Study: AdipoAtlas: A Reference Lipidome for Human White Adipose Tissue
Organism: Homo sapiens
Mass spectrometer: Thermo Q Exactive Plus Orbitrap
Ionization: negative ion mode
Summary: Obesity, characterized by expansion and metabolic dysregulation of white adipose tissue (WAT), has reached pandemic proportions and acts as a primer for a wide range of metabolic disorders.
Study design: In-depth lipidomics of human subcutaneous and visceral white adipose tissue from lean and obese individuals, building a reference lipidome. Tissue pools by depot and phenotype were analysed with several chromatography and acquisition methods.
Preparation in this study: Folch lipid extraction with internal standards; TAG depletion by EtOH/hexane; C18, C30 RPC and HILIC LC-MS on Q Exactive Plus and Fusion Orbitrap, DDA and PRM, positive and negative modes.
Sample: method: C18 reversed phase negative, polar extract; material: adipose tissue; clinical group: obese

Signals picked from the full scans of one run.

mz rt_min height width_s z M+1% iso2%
306.772 0.71 3.9e4 12 - - -
518.832 0.71 3.8e4 14 - - -
536.804 0.71 3.7e4 19 - - -
388.874 0.72 2.4e5 17 - - -
318.895 0.72 4.5e4 18 - - -
670.779 0.72 4.2e4 17 - - -
440.883 0.72 4.0e4 13 - - -
275.906 0.72 3.8e4 19 - - -
232.764 0.73 8.2e5 20 - - -
375.843 0.73 7.7e4 19 - - -
474.833 0.73 6.1e4 17 - - -
378.845 0.73 4.7e4 14 - - -
222.985 0.73 4.3e4 19 - - -
312.855 0.73 3.9e4 17 - - -
239.949 0.74 7.5e4 17 - - -
332.660 0.75 6.0e4 20 - - -
176.979 0.75 3.8e4 19 - - -
456.861 0.76 1.5e5 16 - - -
443.831 0.76 7.6e4 17 - - -
322.887 0.76 5.0e4 17 - - -
192.929 0.77 1.3e5 5 - - -
524.849 0.77 7.3e4 15 - - -
160.976 0.77 4.7e4 20 - - -
226.966 0.79 8.4e4 13 - - -
189.858 0.79 7.0e4 18 - - -
199.899 0.79 5.6e4 20 - - -
197.902 0.79 1.5e5 21 - - -
227.894 0.79 1.1e5 19 - - -
175.959 0.79 7.8e4 16 - - -
332.860 0.79 4.5e4 12 - - -
410.865 0.79 3.9e4 15 - - -
125.899 0.79 3.9e4 21 - - -
215.868 0.80 2.7e5 17 - - -
217.865 0.80 1.8e5 16 - - -
125.873 0.80 1.3e5 15 - - -
123.902 0.80 1.1e5 23 - - -
288.937 0.80 5.6e4 12 - - -
178.949 0.80 4.8e4 19 - - -
225.897 0.81 3.3e5 21 - - -
146.961 0.81 1.3e5 21 - - -
198.803 0.81 4.8e4 6 - - -
191.946 0.81 4.6e4 14 - - -
372.901 0.81 4.5e4 12 - - -
159.979 0.82 4.7e4 20 - - -
164.927 0.83 8.9e4 13 - - -
192.929 0.84 1.2e5 6 - - -
187.861 0.84 1.1e5 18 - - -
242.943 0.85 3.0e5 15 1 5 -
304.914 0.85 1.0e5 13 - - -
285.909 0.85 4.5e4 4 - - -
198.803 0.85 3.9e4 3 - - -
112.986 0.85 8.8e5 17 - - -
256.955 0.85 4.4e5 4 - - -
228.960 0.85 1.7e5 5 - - -
239.903 0.85 1.4e5 4 - - -
229.874 0.85 1.2e5 5 - - -
210.950 0.85 8.0e4 4 - - -
340.836 0.85 5.3e4 4 - - -
231.871 0.85 4.5e4 4 - - -
272.883 0.85 4.1e4 3 - - -
288.927 0.85 4.0e4 4 - - -
172.958 0.86 2.0e5 5 - - -
232.925 0.86 6.5e4 6 - - -
219.845 0.86 4.4e4 4 - - -
218.963 0.86 3.7e4 5 - - -
326.903 0.87 5.4e5 21 - - -
378.918 0.87 2.0e5 3 - - -
310.931 0.87 1.9e5 10 - - -
446.906 0.87 1.4e5 3 - - -
127.870 0.87 9.0e4 17 - - -
371.901 0.87 5.0e4 11 - - -
592.836 0.87 4.4e4 12 - - -
365.888 0.87 4.2e4 3 - - -
300.902 0.87 4.2e4 4 - - -
209.834 0.87 4.1e4 4 - - -
398.887 0.87 3.7e4 4 - - -
394.891 0.88 8.8e5 3 1 6 -
126.881 0.88 4.3e5 16 - - -
384.862 0.88 3.0e5 3 - - -
172.868 0.88 2.7e5 22 - - -
316.874 0.88 1.9e5 3 - - -
530.866 0.88 1.5e5 3 - - -
514.893 0.88 1.2e5 2 - - -
598.853 0.88 1.2e5 2 - - -
666.841 0.88 1.0e5 2 - - -
207.837 0.88 8.9e4 4 - - -
386.858 0.88 8.9e4 3 - - -
452.850 0.88 8.8e4 3 - - -
582.881 0.88 8.3e4 2 - - -
205.840 0.88 7.6e4 13 - - -
588.824 0.88 7.4e4 3 - - -
392.895 0.88 6.1e4 3 - - -
520.837 0.88 5.9e4 2 - - -
374.833 0.88 5.7e4 3 - - -
174.865 0.88 5.4e4 7 - - -
318.871 0.88 5.4e4 5 - - -
411.881 0.88 5.4e4 4 - - -
734.828 0.88 5.3e4 3 - - -
656.812 0.88 5.1e4 2 - - -
436.877 0.88 4.0e4 2 - - -
130.875 0.88 3.8e4 6 - - -
160.842 0.89 5.4e5 5 - - -
162.839 0.89 5.3e5 4 - - -
170.871 0.89 4.3e5 21 - - -
164.836 0.89 1.8e5 4 - - -
158.847 0.89 4.2e4 3 - - -
128.878 0.90 2.7e5 10 - - -
133.910 0.90 6.4e4 3 - - -
167.871 0.90 6.2e4 4 - - -
169.868 0.90 4.9e4 4 - - -
114.990 0.91 2.0e5 2 - - -
696.783 0.91 6.1e4 7 - - -
773.802 0.91 5.1e4 6 - - -
116.928 0.92 4.9e5 11 - - -
115.921 0.92 3.6e5 4 - - -
138.860 0.92 2.2e5 13 - - -
180.812 0.92 1.2e5 12 - - -
248.952 0.92 4.7e4 8 - - -
909.776 0.92 3.9e4 3 - - -
136.863 0.93 1.2e6 13 - - -
832.758 0.93 5.4e4 4 - - -
157.872 0.94 1.9e5 2 - - -
811.810 0.94 6.5e4 8 - - -
884.812 0.94 6.5e4 10 - - -
182.810 0.94 5.7e4 12 - - -
163.897 0.94 4.7e4 14 - - -
116.928 0.95 5.4e5 2 - - -
176.817 0.95 4.6e5 12 - - -
840.790 0.95 1.4e5 5 - - -
356.846 0.95 1.0e5 4 - - -
134.895 0.95 7.7e4 5 - - -
694.786 0.95 7.6e4 7 - - -
316.937 0.95 7.4e4 5 - - -
948.784 0.95 6.3e4 4 - - -
749.836 0.95 6.1e4 5 - - -
812.809 0.95 5.9e4 7 - - -
822.838 0.95 5.3e4 10 - - -
910.774 0.95 4.9e4 10 - - -
114.934 0.95 4.2e4 6 - - -
452.938 0.95 3.9e4 2 - - -
228.903 0.96 8.0e5 3 - - -
434.862 0.96 4.8e5 4 - - -
146.966 0.96 4.4e5 7 - - -
136.862 0.96 4.2e5 12 - - -
704.815 0.96 2.7e5 7 1 18 61
288.858 0.96 2.3e5 4 - - -
492.821 0.96 2.0e5 4 - - -
459.884 0.96 1.8e5 5 - - -
527.871 0.96 1.7e5 5 - - -
188.935 0.96 1.5e5 6 - - -
595.859 0.96 1.4e5 4 - - -
490.824 0.96 1.4e5 4 - - -
560.808 0.96 1.2e5 6 - - -
220.908 0.96 1.1e5 5 - - -
626.799 0.96 1.0e5 7 - - -
908.777 0.96 1.0e5 7 - - -
1122.767 0.96 9.4e4 6 - - -
558.811 0.96 9.2e4 6 - - -
778.815 0.96 8.0e4 7 - - -
764.770 0.96 7.9e4 3 - - -
504.847 0.96 7.6e4 3 - - -
368.872 0.96 7.6e4 5 - - -
110.976 0.96 7.3e4 6 - - -
257.919 0.96 6.7e4 4 - - -
290.855 0.96 6.6e4 4 - - -
1118.752 0.96 6.5e4 5 - - -
754.851 0.96 6.3e4 8 - - -
315.877 0.96 5.9e4 3 - - -
180.033 0.96 5.8e4 6 - - -
1055.780 0.96 5.7e4 6 - - -
762.773 0.96 5.6e4 5 - - -
681.848 0.96 5.6e4 4 - - -
192.990 0.96 5.1e4 4 - - -
1112.738 0.96 4.9e4 5 - - -
260.977 0.96 4.8e4 5 - - -
296.890 0.97 1.3e6 4 1 3 67
500.853 0.97 7.3e5 4 1 8 57
364.877 0.97 7.3e5 4 - - -
432.865 0.97 7.1e5 4 - - -
714.844 0.97 7.0e5 6 1 17 28
119.947 0.97 7.0e5 4 - - -
333.938 0.97 6.7e5 5 1 6 -
568.840 0.97 5.6e5 4 1 6 69
366.875 0.97 5.6e5 4 - - -
230.900 0.97 5.4e5 4 - - -
469.913 0.97 4.4e5 5 - - -
265.951 0.97 4.2e5 4 - - -
636.827 0.97 3.7e5 5 - - -
172.941 0.97 3.6e5 5 - - -
537.900 0.97 3.4e5 5 - - -
850.818 0.97 3.2e5 8 1 33 27
121.944 0.97 2.6e5 4 - - -
323.909 0.97 2.5e5 4 - - -
918.806 0.97 2.4e5 9 1 25 24
286.861 0.97 2.3e5 4 - - -
638.824 0.97 2.1e5 5 - - -
391.897 0.97 2.0e5 5 - - -
255.922 0.97 1.6e5 3 - - -
237.091 0.97 1.4e5 10 - - -
300.884 0.97 1.3e5 4 - - -
